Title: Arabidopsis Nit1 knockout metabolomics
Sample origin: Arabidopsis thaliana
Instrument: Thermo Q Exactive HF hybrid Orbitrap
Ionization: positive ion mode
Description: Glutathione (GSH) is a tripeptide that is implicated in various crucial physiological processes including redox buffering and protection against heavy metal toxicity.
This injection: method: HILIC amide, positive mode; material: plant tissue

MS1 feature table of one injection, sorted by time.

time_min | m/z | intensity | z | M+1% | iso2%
6.08 | 148.0606 | 1.5e6 | - | - | -
6.08 | 333.0410 | 1.2e6 | 1 | 14 | -
6.08 | 147.0766 | 9.6e5 | - | - | -
6.09 | 595.1666 | 2.4e6 | 1 | 37 | 8
6.09 | 160.1334 | 1.5e6 | - | - | -
6.09 | 400.1470 | 1.1e6 | - | - | -
6.10 | 516.1805 | 1.1e6 | 1 | 37 | -
6.10 | 232.1199 | 1.1e6 | - | - | -
6.10 | 360.1659 | 1.2e6 | 1 | 25 | -
6.10 | 348.2750 | 1.1e6 | 1 | 22 | -
6.11 | 88.0758 | 8.1e6 | - | - | -
6.11 | 118.0653 | 1.9e6 | - | - | -
6.11 | 130.0500 | 1.7e6 | - | - | -
6.11 | 60.0559 | 1.3e6 | - | - | -
6.11 | 340.1430 | 1.3e6 | 1 | 14 | 59
6.11 | 262.1190 | 1.2e6 | 1 | 18 | -
6.11 | 563.1703 | 1.2e6 | 1 | 25 | -
6.11 | 360.1082 | 1.2e6 | 1 | 24 | -
6.11 | 568.2608 | 1.1e6 | 1 | 22 | -
6.11 | 334.1501 | 1.0e6 | - | - | -
6.12 | 140.0345 | 2.7e6 | 1 | 6 | -
6.13 | 356.1345 | 1.5e6 | 1 | 16 | -
6.13 | 472.1612 | 2.6e6 | - | - | -
6.13 | 487.1930 | 1.9e6 | 1 | 22 | -
6.13 | 170.0927 | 1.9e6 | 1 | 10 | -
6.13 | 174.1371 | 1.5e6 | - | - | -
6.13 | 501.1875 | 1.3e6 | - | - | -
6.13 | 153.0409 | 1.1e6 | - | - | -
6.13 | 114.0916 | 1.1e6 | - | - | -
6.13 | 104.1071 | 1.0e6 | - | - | -
6.13 | 333.1562 | 9.8e5 | 1 | 23 | -
6.14 | 88.0758 | 7.9e6 | - | - | -
6.15 | 118.0976 | 1.3e6 | - | - | -
6.15 | 566.2454 | 1.1e6 | 1 | 23 | -
6.15 | 587.1745 | 9.7e5 | - | - | -
6.16 | 76.0758 | 3.8e6 | - | - | -
6.16 | 561.2199 | 3.9e6 | 1 | 25 | 7
6.16 | 502.1717 | 3.2e6 | 1 | 23 | -
6.16 | 417.1332 | 2.4e6 | - | - | -
6.16 | 497.0902 | 2.3e6 | - | - | -
6.16 | 540.1276 | 2.0e6 | - | - | -
6.16 | 471.1440 | 1.4e6 | - | - | -
6.16 | 349.1724 | 1.1e6 | 1 | 19 | -
6.16 | 368.1744 | 1.0e6 | - | - | -
6.19 | 100.0758 | 7.8e6 | - | - | -
6.19 | 120.1021 | 1.8e6 | - | - | -
6.19 | 416.1562 | 1.1e6 | - | - | -
6.19 | 413.1027 | 4.3e6 | - | - | -
6.19 | 218.0459 | 2.4e6 | - | - | -
6.19 | 378.1399 | 2.1e6 | 1 | 15 | -
6.19 | 239.1127 | 2.1e6 | - | - | -
6.19 | 270.1550 | 1.4e6 | - | - | -
6.19 | 360.1293 | 1.2e6 | 1 | 12 | -
6.20 | 429.0765 | 7.2e6 | 1 | 15 | -
6.20 | 256.1393 | 3.2e6 | - | - | -
6.20 | 608.1595 | 3.0e6 | - | - | -
6.21 | 422.1626 | 1.1e6 | - | - | -
6.21 | 159.1242 | 1.6e6 | - | - | -
6.23 | 196.8191 | 2.8e6 | - | - | -
6.23 | 389.0096 | 1.5e6 | - | - | -
6.23 | 86.0602 | 1.3e6 | - | - | -
6.23 | 200.0636 | 1.0e6 | - | - | -
6.23 | 195.3095 | 4.1e6 | - | - | -
6.23 | 196.8226 | 4.0e6 | - | - | -
6.23 | 395.1120 | 2.6e6 | - | - | -
6.23 | 393.2611 | 2.4e6 | - | - | -
6.23 | 98.0288 | 2.2e6 | - | - | -
6.23 | 388.9970 | 2.0e6 | - | - | -
6.24 | 114.0915 | 4.8e6 | - | - | -
6.24 | 87.0683 | 4.3e6 | - | - | -
6.24 | 192.7526 | 4.1e6 | - | - | -
6.24 | 152.0377 | 3.9e6 | - | - | -
6.24 | 400.7405 | 2.6e6 | - | - | -
6.24 | 381.8424 | 2.3e6 | - | - | -
6.24 | 98.2771 | 1.9e6 | - | - | -
6.24 | 67.2055 | 1.7e6 | - | - | -
6.25 | 199.4609 | 4.2e6 | - | - | -
6.25 | 215.0867 | 2.7e6 | - | - | -
6.25 | 65.1292 | 2.6e6 | - | - | -
6.25 | 98.0308 | 1.8e6 | - | - | -
6.25 | 98.2789 | 1.5e6 | - | - | -
6.25 | 65.1302 | 9.1e5 | - | - | -
6.26 | 178.1263 | 7.8e6 | - | - | -
6.26 | 192.7546 | 3.7e6 | - | - | -
6.26 | 373.1829 | 2.3e6 | - | - | -
6.27 | 642.4037 | 1.5e6 | - | - | -
6.28 | 199.4639 | 1.9e6 | - | - | -
6.29 | 310.1653 | 6.0e6 | 2 | 30 | -
6.29 | 364.1242 | 2.8e6 | - | - | -
6.29 | 384.1869 | 2.1e6 | - | - | -
6.30 | 88.0758 | 7.3e6 | - | - | -
6.30 | 229.1018 | 1.2e6 | - | - | -
6.30 | 283.1325 | 1.3e6 | - | - | -
6.30 | 428.1775 | 9.8e5 | - | - | -
6.32 | 145.0497 | 1.6e6 | - | - | -
6.33 | 239.1127 | 5.3e6 | 1 | 11 | -
6.33 | 118.0652 | 1.9e6 | - | - | -
6.33 | 85.0285 | 1.3e6 | - | - | -
6.33 | 299.1275 | 1.1e6 | - | - | -
6.33 | 507.1643 | 1.2e6 | - | - | -
6.34 | 508.1888 | 1.1e6 | - | - | -
6.34 | 517.2032 | 1.0e6 | 1 | 44 | -
6.35 | 487.1927 | 5.8e6 | 1 | 23 | -
6.35 | 150.0551 | 5.4e6 | 1 | 10 | -
6.35 | 151.0789 | 3.9e6 | 1 | 7 | -
6.35 | 215.1505 | 3.5e6 | - | - | -
6.35 | 313.1319 | 2.8e6 | 1 | 16 | -
6.35 | 168.0657 | 2.4e6 | - | - | -
6.35 | 326.1272 | 1.5e6 | - | - | -
6.35 | 92.0370 | 9.9e5 | - | - | -
6.36 | 205.1008 | 2.9e6 | - | - | -
6.36 | 400.1573 | 1.3e6 | - | - | -
6.36 | 408.1154 | 8.3e6 | 1 | 16 | -
6.36 | 180.1020 | 1.1e6 | - | - | -
6.36 | 231.1339 | 9.9e5 | - | - | -
6.37 | 608.1594 | 6.1e6 | 1 | 22 | 15
6.37 | 207.1381 | 2.0e6 | - | - | -
6.37 | 473.2022 | 1.7e6 | 1 | 14 | -
6.37 | 241.1054 | 1.3e6 | - | - | -
6.38 | 413.1027 | 7.1e6 | 1 | 13 | 9
6.38 | 308.1495 | 5.2e6 | 2 | 38 | -
6.38 | 619.2769 | 4.6e6 | 1 | 38 | 8
6.38 | 814.3336 | 3.1e6 | 1 | 51 | 13
6.38 | 102.1279 | 1.6e6 | - | - | -
6.38 | 142.0501 | 9.8e5 | - | - | -
6.38 | 483.1649 | 5.1e6 | 1 | 20 | -
6.38 | 406.1361 | 2.0e6 | 1 | 17 | -
6.38 | 403.1176 | 1.0e6 | 1 | 14 | -
6.40 | 210.0877 | 1.3e6 | - | - | -
6.41 | 374.2025 | 2.5e6 | 1 | 15 | -
6.42 | 352.1607 | 5.7e6 | 1 | 14 | -
6.42 | 76.0758 | 2.2e6 | - | - | -
6.42 | 150.1127 | 1.9e6 | - | - | -
6.42 | 185.1398 | 1.1e6 | - | - | -
6.42 | 358.1501 | 4.9e6 | 1 | 17 | -
6.42 | 218.0459 | 3.1e6 | 1 | 10 | -
6.42 | 118.0653 | 1.9e6 | - | - | -
6.42 | 385.1070 | 1.8e6 | 1 | 16 | -
6.42 | 207.0691 | 1.2e6 | - | - | -
6.43 | 146.0636 | 3.9e6 | 1 | 7 | -
6.43 | 255.1125 | 3.4e6 | - | - | -
6.43 | 350.0875 | 2.7e6 | 1 | 17 | -
6.43 | 502.1714 | 2.2e6 | 1 | 28 | -
6.43 | 326.1448 | 1.4e6 | - | - | -
6.43 | 194.1543 | 1.2e6 | - | - | -
6.44 | 482.2238 | 6.0e6 | 1 | 26 | 5
6.44 | 340.1608 | 4.7e6 | 1 | 15 | -
6.44 | 156.1133 | 1.2e6 | - | - | -
6.44 | 116.0708 | 1.0e6 | - | - | -
6.45 | 408.1155 | 1.7e6 | 1 | 16 | -
6.45 | 76.0758 | 4.5e6 | 1 | 4 | -
6.47 | 443.1600 | 2.4e6 | 1 | 21 | -
6.47 | 660.1536 | 3.0e6 | 1 | 30 | 12
6.47 | 231.1706 | 1.5e6 | - | - | -
6.47 | 333.1561 | 1.2e6 | - | - | -
6.49 | 146.1653 | 3.0e6 | - | - | -
6.50 | 144.9823 | 1.1e6 | - | - | -
6.51 | 480.1693 | 2.4e6 | 1 | 27 | -
6.51 | 302.1496 | 1.4e6 | 2 | 35 | -
6.51 | 255.1585 | 1.1e6 | - | - | -
6.51 | 63.5389 | 9.7e5 | - | - | -
6.51 | 288.1082 | 6.6e6 | 1 | 13 | -
6.51 | 483.1650 | 3.0e6 | 1 | 23 | -
6.51 | 197.1731 | 1.9e6 | - | - | -
6.51 | 199.1886 | 1.2e6 | - | - | -
6.51 | 212.1033 | 1.0e6 | - | - | -
6.51 | 490.2290 | 9.5e5 | 1 | 16 | -
6.52 | 146.1654 | 4.1e6 | 1 | 8 | -
6.52 | 177.1059 | 1.2e6 | 1 | 12 | -
6.53 | 203.2234 | 1.5e6 | 1 | 12 | -
6.54 | 358.2077 | 5.8e6 | 1 | 15 | -
6.54 | 335.1317 | 3.9e6 | 1 | 11 | -
6.54 | 351.1057 | 2.0e6 | - | - | -
6.54 | 285.1232 | 9.9e5 | - | - | -
6.54 | 330.1762 | 5.8e6 | 1 | 14 | 3
6.54 | 160.1334 | 3.9e6 | 1 | 11 | -
6.54 | 118.0864 | 3.0e6 | - | - | -
6.54 | 391.0910 | 2.6e6 | - | - | -
6.54 | 151.0967 | 2.0e6 | 1 | 7 | -
6.54 | 249.0873 | 1.4e6 | 1 | 13 | -
6.54 | 313.1500 | 1.3e6 | - | - | -
6.54 | 375.1168 | 1.0e6 | - | - | -
6.55 | 285.1481 | 2.5e6 | - | - | -
6.55 | 441.1792 | 2.5e6 | 1 | 20 | -
6.55 | 442.2190 | 2.2e6 | - | - | -
6.55 | 193.1260 | 1.3e6 | - | - | -
6.55 | 397.1726 | 1.0e6 | - | - | -
6.55 | 464.1684 | 9.9e5 | - | - | -
6.55 | 486.2372 | 9.7e5 | - | - | -
6.57 | 158.0272 | 4.4e6 | - | - | -
6.57 | 216.0857 | 4.3e6 | - | - | -
6.57 | 73.0649 | 1.3e6 | - | - | -
6.57 | 96.0809 | 5.6e6 | 1 | 7 | -
6.57 | 381.1404 | 5.3e6 | 1 | 18 | -
6.57 | 184.1157 | 5.2e6 | 1 | 9 | 5
6.57 | 185.1235 | 3.3e6 | 1 | 11 | -
6.57 | 138.1279 | 3.1e6 | 1 | 13 | -
6.57 | 103.5383 | 2.6e6 | - | - | -
6.57 | 539.1769 | 2.2e6 | 1 | 25 | 14
6.57 | 700.2820 | 2.0e6 | 1 | 40 | 11
6.57 | 103.5405 | 1.4e6 | - | - | -
6.57 | 63.0258 | 1.4e6 | - | - | -
6.57 | 134.0966 | 9.8e5 | - | - | -
6.57 | 110.0965 | 9.4e5 | - | - | -
6.58 | 234.0983 | 3.4e6 | 1 | 13 | 7
6.58 | 136.1123 | 3.0e6 | 1 | 8 | -
6.58 | 395.1915 | 2.7e6 | 1 | 15 | -
6.58 | 118.0653 | 1.8e6 | - | - | -
6.58 | 170.1000 | 1.1e6 | - | - | -
6.58 | 196.0557 | 1.0e6 | - | - | -
6.58 | 412.2184 | 1.0e6 | - | - | -
6.58 | 231.1706 | 9.2e5 | - | - | -
6.58 | 155.0340 | 9.1e5 | - | - | -
6.59 | 358.1500 | 5.1e6 | 1 | 18 | -
6.59 | 341.1236 | 1.2e6 | 1 | 16 | -
6.59 | 382.1724 | 1.1e6 | - | - | -
6.60 | 100.0758 | 6.4e6 | - | - | -
6.60 | 179.1068 | 2.8e6 | 1 | 12 | -
6.60 | 163.1119 | 1.2e6 | - | - | -
6.60 | 129.1023 | 1.0e6 | - | - | -
6.61 | 130.0500 | 2.2e6 | - | - | -
6.61 | 443.2981 | 4.2e6 | 1 | 20 | -
6.61 | 402.1400 | 2.1e6 | 1 | 19 | -
6.62 | 339.1191 | 6.9e6 | 1 | 14 | -
6.62 | 524.1776 | 4.0e6 | - | - | -
6.62 | 355.1180 | 2.5e6 | 1 | 21 | -
6.62 | 256.1393 | 1.5e6 | - | - | -
6.62 | 193.0499 | 1.3e6 | - | - | -
6.62 | 325.1073 | 1.2e6 | - | - | -
6.62 | 369.1084 | 1.1e6 | 1 | 23 | -
6.62 | 222.0434 | 1.1e6 | - | - | -
6.64 | 480.1693 | 1.2e6 | - | - | -
6.64 | 198.0598 | 8.4e6 | 1 | 23 | -
6.64 | 395.1918 | 2.5e6 | 1 | 18 | -
6.64 | 305.0870 | 2.3e6 | 1 | 14 | -
6.64 | 240.1015 | 2.3e6 | 1 | 6 | -
6.64 | 235.1114 | 1.9e6 | 1 | 16 | -
6.64 | 486.1612 | 1.6e6 | 1 | 24 | -
6.64 | 358.1138 | 1.4e6 | 1 | 16 | -
6.64 | 181.0531 | 1.4e6 | - | - | -
6.64 | 198.0675 | 1.3e6 | - | - | -
6.64 | 84.9114 | 1.3e6 | - | - | -
6.64 | 200.0378 | 1.3e6 | - | - | -
6.64 | 225.0759 | 1.2e6 | - | - | -
6.64 | 196.0725 | 1.2e6 | - | - | -
6.64 | 373.1288 | 1.1e6 | - | - | -
6.64 | 198.0874 | 1.1e6 | - | - | -
6.64 | 458.1297 | 1.1e6 | 1 | 17 | -
6.64 | 714.2611 | 9.7e5 | 1 | 30 | -
6.64 | 197.0631 | 9.4e5 | - | - | -
6.65 | 240.0717 | 6.6e6 | 1 | 8 | -
6.65 | 176.0742 | 2.7e6 | - | - | -
6.65 | 352.1606 | 2.6e6 | 1 | 14 | -
6.65 | 161.0632 | 2.3e6 | - | - | -
6.65 | 362.1089 | 2.3e6 | - | - | -
6.65 | 210.0611 | 1.7e6 | - | - | -
6.65 | 174.0222 | 1.1e6 | - | - | -
6.65 | 111.0918 | 1.0e6 | - | - | -
6.65 | 130.0864 | 9.6e5 | - | - | -
6.65 | 170.1177 | 9.3e5 | - | - | -
6.66 | 146.0602 | 4.5e6 | 1 | 10 | 17
6.66 | 185.0447 | 9.9e5 | - | - | -
6.66 | 192.0505 | 9.6e5 | - | - | -
6.66 | 241.0821 | 6.4e6 | 1 | 9 | -
6.66 | 145.1086 | 4.6e6 | 1 | 5 | -
6.66 | 91.0290 | 3.1e6 | - | - | -
6.66 | 91.0309 | 1.9e6 | - | - | -
6.66 | 191.0851 | 1.2e6 | - | - | -
6.66 | 329.0872 | 9.9e5 | - | - | -
6.66 | 147.0766 | 9.8e5 | - | - | -
6.66 | 373.1464 | 9.6e5 | - | - | -
6.66 | 303.1454 | 9.2e5 | 1 | 23 | -
6.66 | 81.0339 | 9.1e5 | - | - | -
6.67 | 431.0017 | 7.8e6 | 1 | 17 | 38
6.67 | 130.0500 | 3.8e6 | - | - | -
6.67 | 265.1121 | 3.8e6 | 1 | 11 | -
6.67 | 332.1344 | 2.9e6 | 1 | 18 | -
6.67 | 232.0639 | 2.2e6 | - | - | -
6.67 | 412.2183 | 1.9e6 | - | - | -
6.67 | 84.0445 | 1.6e6 | - | - | -
6.67 | 391.1352 | 1.5e6 | - | - | -
6.67 | 471.1770 | 1.2e6 | - | - | -
6.67 | 302.1495 | 1.1e6 | 2 | 32 | -
6.67 | 311.0768 | 1.0e6 | - | - | -
6.67 | 279.9682 | 1.0e6 | - | - | -
6.67 | 564.1359 | 1.0e6 | - | - | -
6.67 | 378.1401 | 1.0e6 | - | - | -
6.68 | 212.1285 | 5.0e6 | - | - | -
6.68 | 100.1122 | 1.1e6 | - | - | -
6.68 | 424.2116 | 6.5e6 | 1 | 20 | -
6.68 | 230.1525 | 3.1e6 | - | - | -
6.68 | 183.1494 | 1.7e6 | - | - | -
6.69 | 74.0965 | 3.1e6 | - | - | -
6.69 | 158.1177 | 1.2e6 | - | - | -
6.70 | 100.0758 | 6.6e6 | - | - | -
6.70 | 339.1191 | 3.5e6 | 1 | 18 | -
6.70 | 163.1330 | 2.0e6 | - | - | -
6.70 | 384.1770 | 1.9e6 | - | - | -
6.70 | 386.1450 | 1.5e6 | - | - | -
6.71 | 95.0605 | 3.0e6 | 1 | 5 | -
6.71 | 234.0199 | 2.4e6 | - | - | -
6.71 | 160.0758 | 2.0e6 | - | - | -
6.71 | 305.0870 | 1.2e6 | 1 | 13 | -
6.71 | 433.1475 | 1.1e6 | - | - | -
6.71 | 377.0750 | 1.0e6 | - | - | -
6.72 | 88.0758 | 7.9e6 | - | - | -
6.72 | 125.0711 | 7.7e6 | 1 | 5 | -
6.72 | 276.1380 | 4.9e6 | 1 | 11 | -
6.72 | 118.0864 | 2.7e6 | - | - | -
6.72 | 267.1110 | 1.8e6 | - | - | -
6.72 | 328.1870 | 1.2e6 | - | - | -
6.72 | 720.3348 | 1.2e6 | 1 | 39 | -
6.72 | 343.0431 | 3.3e6 | 1 | 11 | -
6.72 | 385.1069 | 2.3e6 | 1 | 16 | -
6.72 | 144.0788 | 1.6e6 | - | - | -
6.72 | 129.1387 | 1.5e6 | 1 | 10 | -
6.72 | 223.0539 | 1.2e6 | - | - | -
6.72 | 113.1075 | 9.9e5 | - | - | -
6.73 | 87.0918 | 9.5e5 | - | - | -
6.74 | 181.0376 | 5.8e6 | - | - | -
6.74 | 112.8958 | 2.1e6 | - | - | -
6.74 | 114.0915 | 6.5e6 | 1 | 6 | -
6.74 | 205.0974 | 5.0e6 | 1 | 13 | -
6.74 | 603.2040 | 3.3e6 | 1 | 26 | -
6.74 | 74.0965 | 3.3e6 | - | - | -
6.74 | 188.0708 | 1.8e6 | - | - | -
6.74 | 624.1333 | 9.2e5 | 1 | 25 | -
6.75 | 169.0739 | 2.8e6 | 1 | 7 | 7
6.76 | 506.2061 | 1.6e6 | 1 | 29 | -
6.77 | 241.9983 | 4.5e6 | 1 | 9 | 13
6.77 | 380.2184 | 1.5e6 | 1 | 23 | -
6.78 | 273.0487 | 2.4e6 | 1 | 11 | 6
6.78 | 156.0423 | 1.1e6 | - | - | -
6.78 | 741.2247 | 9.4e5 | - | - | -
6.78 | 317.1549 | 9.3e5 | 2 | 29 | -
6.79 | 581.1640 | 1.3e6 | 1 | 26 | -
6.79 | 560.2346 | 1.1e6 | 1 | 24 | -
6.79 | 79.9898 | 9.0e5 | - | - | -
6.80 | 137.0633 | 2.4e6 | 1 | 7 | -
6.80 | 76.0758 | 1.4e6 | - | - | -
6.81 | 299.1163 | 2.4e6 | 1 | 11 | 4
6.82 | 123.9280 | 1.2e6 | - | - | -
6.83 | 163.0901 | 2.0e6 | 1 | 3 | -
6.84 | 443.0955 | 1.6e6 | 1 | 18 | -
6.84 | 240.0821 | 1.4e6 | - | - | -
6.84 | 422.1663 | 1.0e6 | 1 | 21 | -
6.86 | 100.0758 | 3.6e6 | - | - | -
6.87 | 123.9280 | 2.0e6 | - | - | -
6.87 | 86.0965 | 1.4e6 | - | - | -
6.87 | 122.9192 | 1.2e6 | - | - | -
6.89 | 208.0139 | 4.1e6 | 1 | 7 | 13
6.89 | 182.0581 | 2.6e6 | 1 | 8 | 8
6.89 | 400.1462 | 2.1e6 | - | - | -
6.89 | 144.1021 | 1.8e6 | 1 | 8 | -
6.89 | 238.0933 | 1.4e6 | 1 | 13 | -
6.89 | 291.9753 | 9.1e5 | - | - | -
6.89 | 556.0151 | 5.0e6 | 1 | 20 | 29
6.89 | 518.0592 | 2.3e6 | 1 | 21 | 23
6.89 | 242.0614 | 1.9e6 | - | - | -
6.89 | 438.1024 | 1.1e6 | 1 | 15 | 16
6.89 | 639.9764 | 9.9e5 | - | - | -
6.91 | 100.0758 | 3.1e6 | - | - | -
6.91 | 459.7737 | 9.5e5 | - | - | -
6.92 | 307.0793 | 4.3e6 | 1 | 10 | 7
6.92 | 79.9898 | 1.3e6 | - | - | -
6.92 | 796.6147 | 1.2e6 | 1 | 16 | 34
6.93 | 226.0665 | 9.1e5 | 1 | 9 | -
6.94 | 376.8069 | 5.5e6 | 1 | 6 | 15
6.94 | 626.6933 | 3.5e6 | 1 | 9 | -
6.94 | 710.6550 | 2.2e6 | - | - | -
6.94 | 794.6161 | 1.6e6 | - | - | -
6.94 | 229.0662 | 1.5e6 | - | - | -
6.94 | 712.6534 | 1.3e6 | - | - | -
6.94 | 210.8824 | 1.3e6 | - | - | -
6.94 | 462.7665 | 1.1e6 | - | - | -
6.95 | 79.9898 | 1.4e6 | - | - | -
6.96 | 460.7685 | 6.7e6 | 1 | 6 | -
6.96 | 544.7301 | 5.1e6 | 1 | 8 | 23
6.96 | 294.8435 | 3.5e6 | 1 | 2 | 6
6.96 | 234.1258 | 1.4e6 | 1 | 17 | -
6.96 | 72.7102 | 1.1e6 | - | - | -
6.96 | 201.0890 | 1.1e6 | 1 | 7 | -
6.97 | 628.6916 | 2.0e6 | - | - | -
6.97 | 878.5772 | 9.9e5 | 1 | 43 | -
6.98 | 196.1809 | 7.1e6 | 1 | 11 | -
6.99 | 184.0195 | 1.1e6 | - | - | -
7.01 | 100.0758 | 5.4e6 | - | - | -
7.01 | 130.0863 | 3.0e6 | 1 | 8 | 18
7.01 | 245.0981 | 1.5e6 | - | - | -
7.01 | 147.0476 | 1.4e6 | - | - | -
7.01 | 84.0445 | 1.2e6 | - | - | -
7.01 | 164.0741 | 9.5e5 | - | - | -
7.01 | 113.1075 | 9.1e5 | - | - | -
7.01 | 188.0508 | 7.2e6 | 1 | 6 | 5
7.01 | 188.1106 | 2.1e6 | 1 | 13 | 5
7.02 | 88.0758 | 5.7e6 | - | - | -
7.02 | 282.1780 | 5.4e6 | 1 | 9 | 6
7.02 | 291.2344 | 2.7e6 | - | - | -
7.02 | 273.1214 | 2.6e6 | - | - | -
7.02 | 164.0925 | 9.9e5 | - | - | -
